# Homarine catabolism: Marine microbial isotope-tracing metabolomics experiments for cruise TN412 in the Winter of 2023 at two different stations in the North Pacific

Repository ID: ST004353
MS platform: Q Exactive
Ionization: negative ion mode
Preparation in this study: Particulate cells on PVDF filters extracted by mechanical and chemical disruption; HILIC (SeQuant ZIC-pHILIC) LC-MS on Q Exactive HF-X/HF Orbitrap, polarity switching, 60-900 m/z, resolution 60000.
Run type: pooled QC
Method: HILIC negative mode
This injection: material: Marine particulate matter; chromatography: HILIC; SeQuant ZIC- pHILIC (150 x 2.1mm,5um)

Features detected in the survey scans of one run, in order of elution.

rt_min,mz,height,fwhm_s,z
11.24,117.018,9.1e4,32,-
11.24,131.001,5.6e4,5,-
11.25,146.866,5.3e5,34,-
11.25,144.869,5.1e5,37,-
11.25,286.106,2.1e5,8,-
11.25,126.902,2.0e5,38,-
11.25,114.919,1.2e5,39,-
11.27,148.863,1.6e5,29,-
11.27,152.883,1.2e5,6,-
11.27,150.886,1.1e5,6,-
11.27,118.050,9.4e4,6,-
11.27,270.798,6.5e4,4,-
11.27,168.916,6.2e4,4,-
11.28,92.959,2.9e5,8,1
11.28,90.970,2.7e5,4,-
11.28,159.905,1.5e5,5,-
11.28,208.934,1.4e5,5,-
11.28,108.936,1.1e5,9,-
11.28,268.801,1.1e5,5,-
11.28,76.958,9.8e4,6,-
11.28,213.089,8.0e4,7,-
11.28,188.879,7.6e4,4,-
11.28,210.842,6.8e4,4,-
11.28,110.933,5.9e4,9,-
11.28,154.880,5.7e4,5,-
11.28,206.845,4.7e4,4,-
11.30,74.961,2.4e5,8,-
11.30,162.838,9.6e4,5,-
11.30,182.929,7.1e4,4,-
11.31,170.832,3.0e5,6,-
11.31,168.835,2.2e5,6,-
11.31,172.829,1.7e5,5,-
11.31,88.003,1.2e5,25,-
11.31,197.807,1.1e5,6,-
11.31,174.828,9.4e4,5,-
11.31,135.894,9.2e4,8,-
11.31,160.841,8.9e4,5,-
11.31,312.130,7.5e4,5,-
11.31,199.805,7.1e4,5,-
11.31,150.950,5.5e4,7,-
11.31,169.833,5.4e4,5,-
11.33,195.810,1.0e5,5,-
11.33,198.924,7.9e4,7,-
11.33,167.836,4.9e4,5,-
11.34,238.917,4.8e4,8,-
11.36,93.033,1.6e5,9,-
11.37,116.927,1.7e5,6,-
11.39,140.965,2.3e5,24,-
11.40,123.066,5.3e4,14,-
11.42,82.040,5.6e5,8,-
11.42,93.008,3.8e5,18,-
11.42,187.081,6.2e4,9,-
11.42,172.070,5.7e4,13,-
11.42,149.035,4.9e4,15,-
11.42,135.019,4.9e4,19,-
11.44,129.018,4.4e5,9,1
11.44,198.955,5.1e4,24,-
11.45,85.028,1.6e5,12,-
11.47,304.921,4.9e4,9,-
11.48,115.039,1.1e5,11,-
11.48,112.984,9.4e4,53,-
11.48,182.047,5.6e4,21,-
11.50,243.099,1.3e5,12,-
11.50,155.035,7.5e4,9,-
11.52,117.020,9.3e4,10,-
11.52,237.124,6.4e4,19,-
11.52,242.105,5.4e4,27,-
11.55,76.969,4.5e5,17,-
11.55,95.024,4.1e5,7,-
11.55,61.027,7.1e4,33,-
11.55,201.089,5.6e4,7,-
11.55,137.054,5.3e4,50,-
11.55,109.051,5.0e4,16,-
11.55,232.084,4.9e4,9,-
11.56,76.987,1.9e5,9,-
11.56,111.019,1.8e5,28,-
11.56,137.035,1.5e5,16,-
11.56,113.035,1.2e5,11,-
11.56,213.089,1.1e5,18,-
11.56,177.041,5.4e4,31,-
11.58,88.039,1.9e5,9,-
11.58,79.956,1.5e5,13,-
11.59,91.021,2.1e5,45,-
11.59,126.002,1.8e5,11,-
11.61,318.096,5.0e5,11,1
11.61,165.040,6.8e4,14,-
11.61,330.061,5.4e4,7,-
11.61,242.080,4.8e4,10,-
11.63,197.021,1.4e5,12,-
11.63,113.023,1.0e5,10,-
11.63,78.958,8.3e4,11,-
11.64,61.017,4.9e5,7,-
11.64,226.048,5.0e4,7,-
11.64,130.027,4.8e4,9,-
11.66,256.096,1.5e5,12,-
11.66,89.023,1.4e5,30,-
11.66,96.984,8.1e4,20,-
11.66,170.996,4.9e4,23,-
11.67,95.979,4.6e5,18,-
11.67,154.947,3.9e5,10,-
11.67,100.984,3.6e5,119,-
11.67,77.968,8.9e4,13,-
11.67,173.957,8.5e4,12,-
11.67,192.988,7.3e4,10,-
11.67,61.027,7.0e4,39,-
11.67,144.974,6.5e4,30,-
11.67,232.925,6.2e4,8,-
11.67,152.995,5.9e4,8,-
11.67,155.946,4.8e4,8,-
11.69,71.013,3.9e5,14,-
11.69,76.987,3.2e5,4,-
11.69,116.006,7.0e4,9,-
11.69,215.093,6.5e4,15,-
11.69,217.072,5.5e4,46,-
11.69,139.062,5.5e4,15,-
11.69,210.931,5.3e4,7,-
11.69,68.024,5.1e4,13,-
11.69,227.105,5.0e4,22,-
11.69,141.030,5.0e4,15,-
11.70,93.033,2.2e5,30,-
11.70,117.020,1.3e5,7,-
11.70,61.036,7.6e4,64,-
11.70,174.954,6.3e4,12,-
11.70,126.030,6.2e4,12,-
11.72,96.976,3.1e5,20,-
11.72,208.934,1.4e5,11,-
11.72,134.960,1.0e5,22,-
11.72,95.975,8.8e4,37,-
11.72,78.966,6.5e4,23,-
11.73,101.023,9.0e4,30,-
11.75,194.905,1.5e5,16,-
11.75,178.036,8.9e4,8,-
11.75,158.054,5.5e4,22,-
11.77,229.084,5.2e4,21,-
11.78,166.054,3.1e5,175,-
11.78,135.038,4.9e4,7,-
11.80,101.060,1.9e5,33,-
11.81,239.105,6.3e4,16,-
11.81,223.074,5.0e4,12,-
11.81,146.046,4.9e4,13,-
11.83,115.014,7.1e4,9,-
11.83,141.066,6.3e4,22,-
11.84,122.966,1.9e5,74,-
11.84,214.081,1.4e5,60,-
11.84,262.908,6.7e4,13,-
11.84,61.004,6.2e4,17,-
11.84,93.028,5.5e4,8,-
11.84,148.112,5.4e4,7,-
11.84,122.054,5.1e4,11,-
11.84,256.911,4.9e4,6,-
11.86,211.037,2.4e5,10,-
11.86,280.104,7.3e4,12,-
11.86,141.965,4.9e4,9,-
11.90,85.040,4.9e4,19,-
11.92,145.061,5.0e5,8,-
11.94,249.970,7.1e4,106,-
11.95,289.054,6.3e4,11,-
11.95,167.043,5.5e4,12,-
11.95,226.073,4.9e4,24,-
11.97,101.060,1.5e5,49,-
11.97,129.030,5.2e4,19,-
11.98,61.002,1.4e5,12,-
11.98,167.057,6.2e4,23,-
12.00,90.009,5.7e5,57,-
12.00,110.035,4.5e5,28,-
12.00,111.019,1.7e5,40,-
12.00,117.020,1.5e5,6,-
12.00,331.115,8.9e4,12,-
12.00,166.957,7.1e4,72,-
12.00,96.019,5.2e4,14,-
12.00,141.029,4.8e4,6,-
12.01,61.017,5.3e5,5,-
12.01,228.932,1.1e5,67,-
12.01,370.892,5.2e4,15,-
12.01,212.236,4.7e4,6,-
12.03,294.904,6.8e4,33,-
12.03,132.039,5.3e4,12,-
12.04,116.927,3.7e5,210,-
12.04,180.957,2.5e5,75,-
12.04,131.045,1.4e5,9,-
12.04,107.037,1.1e5,22,-
12.04,219.088,5.6e4,10,-
12.04,248.922,5.2e4,15,-
12.09,206.937,5.2e4,37,-
12.14,312.902,9.5e4,33,-
12.14,178.073,5.7e4,12,-
12.14,119.043,5.2e4,16,-
12.15,169.098,5.4e4,17,-
12.17,95.024,4.7e5,34,-
12.17,142.962,5.7e4,71,-
12.17,139.061,5.2e4,9,-
12.17,219.088,5.0e4,8,-
12.19,188.939,1.1e5,64,-
12.19,213.089,1.0e5,18,-
12.19,259.920,6.4e4,11,-
12.21,121.028,4.3e5,15,-
12.21,341.109,3.1e5,10,-
12.21,132.983,1.9e5,68,-
12.21,162.959,1.4e5,71,-
12.21,280.906,8.4e4,48,-
